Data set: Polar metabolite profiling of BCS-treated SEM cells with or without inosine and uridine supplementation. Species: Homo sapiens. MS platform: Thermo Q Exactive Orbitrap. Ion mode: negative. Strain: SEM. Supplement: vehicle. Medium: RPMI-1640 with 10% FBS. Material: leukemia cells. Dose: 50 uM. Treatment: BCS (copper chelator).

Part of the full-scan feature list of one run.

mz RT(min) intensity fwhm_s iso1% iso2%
136.005 3.14 2.3e6 24 - -
258.008 3.14 1.9e6 5 - -
185.965 3.16 5.1e6 30 - -
245.971 3.18 7.2e6 6 - -
641.945 3.18 6.5e6 15 - -
492.932 3.18 4.9e6 6 - -
257.869 3.18 3.6e6 18 - -
87.996 3.18 1.9e6 39 - -
277.943 3.25 4.1e6 15 - -
82.996 3.25 3.0e6 33 - -
153.989 3.25 1.8e6 13 - -
258.004 3.29 3.6e6 8 - -
151.982 3.31 6.5e6 18 - -
257.950 3.31 2.2e6 10 - -
258.094 3.35 5.2e6 16 - -
106.997 3.35 3.8e6 16 - -
306.967 3.35 3.4e6 17 - -
228.997 3.35 2.8e6 38 - -
124.995 3.37 1.0e7 117 - -
107.992 3.39 8.8e6 105 - -
176.985 3.39 2.0e6 18 - -
110.992 3.41 4.8e7 6 - -
257.955 3.41 3.7e6 14 - -
175.983 3.41 3.0e6 82 - -
286.971 3.41 1.9e6 14 - -
258.020 3.41 1.9e6 14 - -
257.939 3.41 1.7e6 17 - -
151.982 3.43 6.8e6 7 - -
153.994 3.45 1.3e7 29 12 10
229.959 3.45 5.9e6 67 - -
129.021 3.45 3.9e6 15 - -
87.885 3.46 1.3e7 24 - -
258.977 3.46 7.6e6 9 - -
258.008 3.46 3.5e6 15 - -
257.963 3.48 7.0e6 34 - -
226.009 3.48 4.8e6 36 - -
277.975 3.50 7.3e6 89 - -
108.004 3.50 2.3e6 36 - -
106.997 3.54 4.9e6 14 - -
121.000 3.54 2.5e6 51 - -
164.019 3.54 2.3e6 10 - -
259.963 3.56 1.9e6 14 - -
310.977 3.56 1.7e6 10 - -
153.994 3.60 1.3e7 8 - -
124.000 3.60 5.5e6 36 - -
175.487 3.60 3.6e6 28 - -
395.015 3.60 2.8e6 12 - -
153.990 3.60 2.6e6 10 - -
258.024 3.60 2.3e6 16 - -
110.992 3.62 5.1e7 7 7 -
215.988 3.62 2.7e6 24 - -
218.991 3.62 1.8e6 9 - -
231.983 3.64 2.5e7 107 - -
141.986 3.64 2.0e6 15 - -
138.987 3.66 4.2e8 37 - -
257.867 3.66 5.7e6 8 - -
123.996 3.66 4.7e6 71 - -
229.016 3.66 2.3e6 36 - -
257.936 3.66 2.1e6 13 - -
170.993 3.66 1.7e6 26 - -
153.994 3.68 1.5e7 54 - -
94.996 3.68 4.9e6 34 - -
140.992 3.68 2.3e6 36 - -
151.995 3.68 1.7e6 18 - -
87.997 3.69 5.0e6 32 - -
138.993 3.69 2.9e6 7 - -
257.871 3.71 9.0e6 22 - -
185.970 3.71 5.5e6 107 - -
394.986 3.73 1.2e7 47 - -
151.982 3.73 1.0e7 23 - -
305.970 3.73 6.9e6 59 - -
139.987 3.73 4.4e6 93 - -
138.992 3.73 3.1e6 20 - -
153.990 3.73 2.8e6 9 - -
259.984 3.75 3.2e8 112 - -
242.982 3.75 1.9e7 108 20 -
257.992 3.75 1.7e7 100 - -
198.003 3.75 4.5e6 31 - -
138.987 3.77 4.2e8 76 - -
275.979 3.77 6.7e7 109 - -
110.992 3.77 5.4e7 44 - -
303.974 3.77 5.4e7 109 - -
199.011 3.77 1.9e7 103 - -
233.982 3.77 1.9e7 110 - -
170.996 3.77 1.0e7 102 - -
277.989 3.77 1.8e6 10 - -
257.959 3.79 4.8e6 7 - -
112.988 3.79 3.6e6 93 - -
168.985 3.81 9.1e6 116 - -
306.967 3.81 4.1e6 18 - -
812.922 3.81 3.2e6 12 - -
88.107 3.81 2.1e6 39 - -
106.997 3.83 6.1e6 12 - -
257.955 3.83 5.4e6 7 - -
153.990 3.83 2.7e6 6 - -
235.978 3.83 2.2e6 62 - -
394.914 3.85 3.3e6 9 - -
350.975 3.87 1.6e8 112 - -
169.993 3.87 1.3e8 112 - -
124.000 3.87 7.2e6 75 - -
207.983 3.87 2.3e6 38 - -
260.969 3.87 2.3e6 52 - -
141.986 3.87 1.8e6 6 - -
246.985 3.87 1.7e6 14 - -
126.987 3.87 1.7e6 9 - -
217.987 3.89 9.5e6 107 - -
106.997 3.89 4.1e6 5 - -
262.983 3.89 3.6e6 54 - -
202.988 3.91 2.7e6 64 - -
257.963 3.92 8.7e6 39 - -
256.974 3.92 5.8e6 100 - -
173.027 3.92 2.3e6 49 - -
257.943 3.92 1.8e6 17 - -
169.996 3.92 1.8e6 10 - -
87.885 3.94 2.1e7 30 - -
109.985 3.94 1.8e6 8 - -
229.987 3.96 2.8e8 110 - -
139.991 3.96 3.0e7 107 - -
395.015 3.96 2.7e6 9 - -
139.024 3.96 2.7e6 14 - -
198.987 3.96 1.7e6 16 - -
257.981 3.98 3.1e9 110 14 9
154.986 3.98 1.2e7 116 - -
172.024 3.98 1.1e7 107 - -
203.995 3.98 8.4e6 103 - -
275.972 3.98 6.6e6 102 - -
148.995 3.98 2.0e6 20 - -
260.987 4.00 3.0e7 108 - -
232.974 4.00 2.7e7 109 - -
245.982 4.00 1.0e7 110 - -
274.980 4.00 9.3e6 105 - -
216.979 4.00 8.5e6 110 - -
204.979 4.00 8.1e6 93 - -
232.986 4.00 4.5e6 16 - -
395.167 4.00 2.9e6 10 - -
153.990 4.00 2.8e6 14 - -
138.992 4.00 2.8e6 7 - -
173.008 4.00 2.4e6 56 - -
395.046 4.00 2.0e6 18 - -
162.003 4.02 6.4e6 97 - -
258.977 4.02 6.1e6 29 - -
214.988 4.02 4.1e6 92 - -
201.022 4.02 3.5e6 101 - -
193.008 4.04 1.1e7 112 - -
151.982 4.04 7.6e6 14 - -
215.995 4.04 7.1e6 101 - -
177.980 4.04 4.2e6 103 - -
257.939 4.04 2.6e6 25 - -
394.885 4.04 2.1e6 10 - -
147.016 4.04 1.8e6 8 - -
134.008 4.06 3.8e6 74 - -
189.993 4.06 3.5e6 38 - -
234.985 4.06 2.9e6 29 - -
258.025 4.06 2.6e6 64 - -
305.978 4.06 2.0e6 22 - -
213.992 4.08 1.8e7 106 - -
258.004 4.08 6.1e6 44 - -
395.007 4.08 4.3e6 34 - -
184.023 4.08 2.9e6 18 - -
151.982 4.10 8.8e6 5 - -
308.990 4.10 7.1e6 108 - -
228.979 4.10 6.2e6 87 - -
234.970 4.10 3.7e6 31 - -
201.997 4.10 1.9e6 14 - -
197.007 4.10 1.7e6 43 - -
122.992 4.12 6.2e7 98 - -
87.885 4.12 2.5e7 11 - -
394.944 4.12 1.6e7 9 - -
198.991 4.12 1.3e7 112 - -
152.985 4.12 3.6e6 75 - -
106.997 4.14 6.2e6 14 - -
168.047 4.14 2.5e6 46 - -
121.001 4.14 2.0e6 8 - -
200.018 4.15 2.6e7 108 - -
227.005 4.15 1.9e7 109 - -
258.091 4.15 8.6e6 56 - -
171.016 4.15 7.0e6 91 - -
395.172 4.15 5.6e6 32 - -
232.993 4.15 4.0e6 100 - -
124.988 4.15 3.8e6 78 - -
138.993 4.15 3.3e6 18 - -
228.997 4.15 3.1e6 60 - -
258.094 4.17 7.6e6 10 - -
258.008 4.17 4.4e6 5 - -
155.977 4.17 2.3e6 56 - -
244.974 4.19 8.8e6 102 - -
201.002 4.19 4.9e6 83 - -
257.959 4.19 4.7e6 39 - -
395.015 4.19 3.0e6 6 - -
155.001 4.21 2.0e7 101 - -
394.762 4.21 4.7e6 60 - -
212.018 4.21 3.0e6 71 - -
215.988 4.21 2.6e6 38 - -
308.981 4.23 5.4e7 107 - -
260.980 4.23 4.3e7 106 - -
196.980 4.23 3.2e7 106 16 -
174.985 4.23 2.5e7 51 22 -
176.985 4.23 2.4e6 51 - -
398.967 4.25 6.0e6 77 - -
228.008 4.25 2.2e6 95 - -
